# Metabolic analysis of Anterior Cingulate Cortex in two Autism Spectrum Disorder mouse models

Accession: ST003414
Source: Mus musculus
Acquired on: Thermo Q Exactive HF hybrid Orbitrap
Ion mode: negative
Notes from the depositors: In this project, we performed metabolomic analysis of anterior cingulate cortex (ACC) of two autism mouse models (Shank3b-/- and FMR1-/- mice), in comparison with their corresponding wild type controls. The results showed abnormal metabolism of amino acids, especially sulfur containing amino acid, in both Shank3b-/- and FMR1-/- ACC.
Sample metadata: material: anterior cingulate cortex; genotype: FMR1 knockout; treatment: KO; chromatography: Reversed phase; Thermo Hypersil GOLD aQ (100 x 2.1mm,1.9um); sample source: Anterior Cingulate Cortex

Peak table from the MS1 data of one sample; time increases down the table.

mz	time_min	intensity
234.915	6.29	1.2e5
404.151	6.30	1.6e5
235.039	6.32	1.4e5
116.934	6.35	1.1e5
236.036	6.37	2.2e5
235.905	6.37	1.8e5
121.030	6.38	8.2e5
115.899	6.40	1.1e5
116.906	6.43	1.8e5
115.898	6.43	1.1e5
116.933	6.44	1.6e5
236.040	6.44	2.5e5
116.951	6.44	1.8e5
235.042	6.44	1.6e5
115.944	6.44	1.2e5
235.912	6.45	2.1e5
212.003	6.46	1.9e5
235.905	6.48	1.9e5
234.908	6.48	1.1e5
234.913	6.50	1.4e5
235.044	6.50	1.2e5
236.043	6.50	1.6e5
235.909	6.51	2.4e5
234.908	6.52	1.4e5
116.952	6.53	1.8e5
255.228	6.53	1.6e5
115.944	6.53	1.2e5
186.114	6.54	9.2e5
235.912	6.54	2.2e5
116.952	6.54	1.8e5
115.900	6.54	1.1e5
115.944	6.57	1.2e5
116.906	6.57	1.9e5
116.933	6.60	1.8e5
237.978	6.60	1.8e5
115.898	6.60	1.2e5
234.911	6.61	1.5e5
403.179	6.63	1.7e5
121.030	6.63	7.6e5
116.907	6.63	1.5e5
235.913	6.64	1.4e5
116.951	6.70	1.8e5
115.943	6.70	1.2e5
260.187	6.70	1.2e5
236.042	6.71	1.8e5
235.044	6.71	1.1e5
115.924	6.72	1.1e5
236.036	6.74	1.7e5
235.038	6.74	1.1e5
116.951	6.77	1.8e5
234.908	6.77	1.0e5
116.933	6.78	1.4e5
236.043	6.79	1.6e5
115.945	6.79	1.1e5
235.044	6.79	1.1e5
171.013	6.80	2.6e5
236.036	6.81	1.6e5
826.270	6.82	1.1e5
692.339	6.83	1.6e5
115.900	6.84	1.2e5
234.914	6.84	1.2e5
255.228	6.85	1.4e5
116.952	6.86	1.8e5
235.906	6.91	1.9e5
234.908	6.91	1.2e5
236.043	6.92	1.5e5
121.030	6.93	7.7e5
241.218	6.93	1.4e5
115.944	6.93	1.4e5
134.048	6.94	2.7e5
248.079	6.94	1.4e5
235.912	6.95	1.6e5
115.900	6.95	1.1e5
399.237	6.96	4.2e5
129.056	6.97	6.0e5
236.043	7.00	1.7e5
115.944	7.01	1.4e5
115.899	7.02	1.3e5
121.030	7.06	7.1e5
116.953	7.07	1.5e5
115.945	7.07	1.2e5
235.044	7.07	1.1e5
116.907	7.07	1.6e5
115.924	7.08	1.4e5
236.037	7.09	2.2e5
116.931	7.11	1.6e5
784.152	7.12	1.1e6
391.572	7.12	2.7e5
235.908	7.13	2.1e5
116.906	7.13	1.9e5
115.898	7.13	1.5e5
234.911	7.13	1.3e5
115.925	7.13	1.0e5
159.103	7.14	3.5e5
419.709	7.15	1.1e5
236.040	7.16	2.1e5
283.257	7.16	1.4e5
235.041	7.17	1.3e5
115.943	7.17	1.5e5
235.986	7.17	1.3e5
116.907	7.18	1.6e5
201.114	7.20	2.1e5
255.228	7.23	1.8e5
235.911	7.26	1.8e5
121.030	7.27	7.3e5
235.043	7.28	1.3e5
234.988	7.28	1.0e5
235.988	7.29	1.6e5
234.914	7.30	1.1e5
160.939	7.30	2.1e5
323.089	7.31	2.0e5
115.899	7.31	1.6e5
235.908	7.33	2.0e5
234.910	7.33	1.2e5
236.043	7.34	1.4e5
235.912	7.36	1.6e5
255.228	7.38	1.5e5
236.037	7.38	1.7e5
100.934	7.39	7.4e5
116.951	7.40	1.8e5
115.943	7.40	1.6e5
135.046	7.42	2.6e5
116.933	7.43	1.5e5
116.907	7.43	1.8e5
255.228	7.43	1.6e5
115.899	7.43	1.6e5
236.042	7.45	1.8e5
116.933	7.46	1.4e5
116.952	7.47	1.8e5
115.944	7.47	1.6e5
236.039	7.47	2.1e5
235.042	7.48	1.3e5
115.925	7.50	1.3e5
234.909	7.51	1.2e5
455.099	7.51	1.7e5
116.951	7.52	1.7e5
115.943	7.52	1.6e5
235.908	7.54	2.0e5
116.906	7.54	1.7e5
115.898	7.54	1.6e5
116.906	7.56	1.8e5
115.899	7.56	1.7e5
255.228	7.56	1.6e5
235.912	7.57	1.7e5
236.043	7.57	1.7e5
116.952	7.57	1.7e5
115.944	7.57	1.6e5
509.274	7.60	1.3e5
236.038	7.61	2.0e5
862.280	7.61	1.5e5
185.155	7.61	1.3e5
235.039	7.62	1.3e5
234.910	7.63	1.2e5
116.906	7.64	1.7e5
115.898	7.64	1.7e5
255.228	7.64	1.6e5
862.781	7.64	1.3e5
1056.006	7.64	1.1e5
202.109	7.67	4.0e5
183.005	7.68	1.5e5
112.052	7.70	4.9e5
116.951	7.73	1.6e5
115.943	7.73	1.6e5
235.912	7.75	1.5e5
235.988	7.75	1.6e5
235.905	7.78	1.3e5
235.909	7.79	2.0e5
1184.035	7.79	1.7e5
1183.785	7.79	1.2e5
115.899	7.79	1.7e5
116.906	7.79	1.7e5
1184.536	7.79	1.2e5
234.911	7.79	1.2e5
236.042	7.80	1.8e5
116.907	7.81	1.5e5
235.039	7.83	1.2e5
236.037	7.83	1.7e5
116.951	7.83	1.5e5
100.934	7.86	7.5e5
235.912	7.87	1.4e5
255.228	7.87	1.5e5
115.898	7.90	1.8e5
236.036	7.93	1.6e5
235.905	7.93	1.5e5
234.912	7.94	1.2e5
235.038	7.94	1.1e5
234.989	7.94	1.0e5
599.288	7.95	2.3e5
115.899	7.98	1.8e5
116.906	7.98	1.6e5
115.925	7.99	1.2e5
200.130	8.01	1.5e5
235.910	8.01	1.9e5
116.906	8.01	1.6e5
100.934	8.02	8.3e5
255.228	8.03	1.6e5
116.952	8.04	1.7e5
115.900	8.05	1.6e5
234.908	8.06	1.0e5
121.030	8.07	7.1e5
236.093	8.07	4.3e5
235.042	8.07	1.3e5
235.905	8.07	1.1e5
235.039	8.10	1.3e5
134.048	8.10	1.2e5
115.898	8.14	1.9e5
235.908	8.17	1.9e5
145.087	8.17	1.7e5
168.103	8.17	1.4e5
115.944	8.19	1.9e5
235.912	8.19	1.6e5
115.900	8.19	1.5e5
116.953	8.19	1.4e5
116.907	8.19	1.3e5
115.077	8.20	6.1e5
115.898	8.21	1.9e5
116.905	8.21	1.7e5
234.910	8.21	1.1e5
255.089	8.22	3.7e5
375.132	8.22	2.8e5
116.933	8.22	1.4e5
236.037	8.23	1.8e5
261.135	8.24	2.1e5
235.911	8.24	1.9e5
236.042	8.24	1.6e5
235.043	8.25	1.1e5
235.906	8.26	1.7e5
235.988	8.27	1.4e5
235.040	8.27	1.4e5
115.944	8.28	2.0e5
236.039	8.28	2.0e5
116.952	8.28	1.7e5
564.285	8.28	2.9e5
235.963	8.29	1.2e5
115.898	8.30	2.0e5
283.258	8.30	1.3e5
1258.300	8.30	1.7e5
1258.551	8.31	2.2e5
1244.823	8.31	6.1e5
829.212	8.31	1.9e5
711.039	8.31	1.6e5
1244.322	8.32	9.1e5
1244.071	8.32	6.4e5
710.610	8.32	2.2e5
710.752	8.32	2.1e5
1258.802	8.32	1.8e5
710.896	8.32	1.5e5
995.256	8.32	1.4e5
1259.052	8.32	1.2e5
1243.820	8.32	2.6e5
115.944	8.32	2.0e5
236.042	8.32	1.8e5
116.952	8.32	1.7e5
995.457	8.32	1.6e5
995.055	8.32	1.3e5
995.657	8.32	1.1e5
710.466	8.33	1.6e5
829.045	8.34	1.3e5
829.546	8.34	1.1e5
115.943	8.34	1.9e5
235.906	8.34	1.5e5
255.228	8.34	1.4e5
115.923	8.35	1.4e5
235.988	8.35	1.2e5
115.944	8.36	2.0e5
236.042	8.36	1.7e5
1115.554	8.38	1.1e5
159.103	8.39	1.1e5
234.911	8.40	1.1e5
235.906	8.41	1.4e5
1243.821	8.42	2.2e5
115.944	8.43	2.1e5
116.932	8.45	1.5e5
116.951	8.46	1.7e5
235.039	8.46	1.3e5
115.916	8.47	1.1e5
115.945	8.48	1.9e5
115.900	8.48	1.6e5
116.953	8.48	1.5e5
235.912	8.48	1.4e5
116.907	8.48	1.3e5
115.898	8.50	2.1e5
116.906	8.50	1.7e5
236.037	8.51	1.6e5
115.924	8.51	1.5e5
100.934	8.52	1.0e6
236.039	8.52	1.9e5
235.988	8.53	1.4e5
383.941	8.53	1.7e5
115.900	8.56	1.8e5
115.943	8.57	2.2e5
115.945	8.57	1.8e5
116.953	8.57	1.4e5
171.103	8.58	8.2e5
116.933	8.59	1.6e5
236.043	8.60	1.4e5
116.905	8.60	1.6e5
173.119	8.63	3.1e5
235.912	8.63	1.7e5
235.987	8.64	1.3e5
236.036	8.64	1.1e5
116.907	8.66	1.7e5
1245.605	8.66	2.1e5
236.043	8.67	1.6e5
792.682	8.67	1.3e5
1246.106	8.68	1.4e5
115.925	8.68	1.6e5
1245.354	8.68	1.5e5
116.933	8.68	1.3e5
235.988	8.69	1.4e5
197.119	8.70	1.0e5
215.129	8.70	5.6e5
235.907	8.71	1.8e5
234.910	8.72	1.1e5
225.008	8.72	1.9e5
236.036	8.72	1.4e5
115.898	8.73	2.1e5
116.906	8.73	1.6e5
235.040	8.75	1.4e5
792.019	8.76	1.5e5
115.916	8.76	1.1e5
954.471	8.77	1.2e5
235.911	8.78	1.6e5
236.036	8.80	1.2e5
997.170	8.80	1.3e5
998.173	8.82	1.0e5
236.042	8.83	1.5e5
115.916	8.85	1.1e5
115.944	8.86	2.2e5
116.952	8.86	1.7e5
115.925	8.86	1.3e5
235.988	8.86	1.3e5
235.905	8.88	1.3e5
236.042	8.90	1.5e5
115.917	8.90	1.1e5
1254.350	8.93	3.5e5
288.219	8.93	1.5e5
264.910	8.93	1.1e5
1253.598	8.93	3.6e5
1253.348	8.93	2.3e5
825.910	8.93	2.1e5
991.894	8.94	5.1e5
198.865	8.94	4.0e5
826.077	8.94	2.5e5
115.923	8.94	2.3e5
137.765	8.94	1.7e5
708.352	8.94	1.6e5
1245.365	8.94	1.4e5
1254.850	8.94	1.3e5
137.709	8.94	1.2e5
137.793	8.94	1.2e5
201.859	8.94	8.5e5
1240.872	8.94	7.0e5
991.293	8.94	4.6e5
1245.114	8.94	1.6e5
991.494	8.95	6.7e5
991.694	8.95	6.4e5
707.922	8.95	3.1e5
992.095	8.95	2.8e5
137.737	8.95	1.7e5
991.093	8.95	2.0e5
115.899	8.96	2.6e5
708.065	8.96	2.4e5
708.209	8.96	1.7e5
707.779	8.96	1.6e5
234.913	8.96	1.1e5
126.930	8.96	1.4e5
826.745	8.96	1.3e5
235.963	8.96	1.2e5
115.916	8.96	1.1e5
248.986	8.96	1.5e5
326.021	8.97	5.7e5
325.024	8.97	4.2e5
327.019	8.97	1.4e5
230.870	8.97	7.7e5
231.064	8.97	1.7e5
235.040	8.97	1.6e5
231.870	8.98	1.8e5
202.858	8.99	2.1e5
185.119	8.99	2.0e5
273.128	8.99	1.6e5
1244.519	8.99	1.0e5
115.944	9.00	2.7e5
954.149	9.00	1.0e5
235.988	9.02	1.1e5
116.933	9.02	1.4e5
1186.102	9.03	6.1e5
1185.099	9.03	2.7e5
115.943	9.03	2.5e5
115.924	9.03	2.0e5
116.931	9.03	1.8e5
1186.603	9.03	1.8e5
1185.350	9.04	5.9e5
1186.352	9.05	3.6e5
1185.600	9.06	8.6e5
235.911	9.06	1.6e5
901.781	9.06	1.4e5
902.116	9.06	1.0e5
1153.251	9.07	1.4e5
901.446	9.08	1.1e5
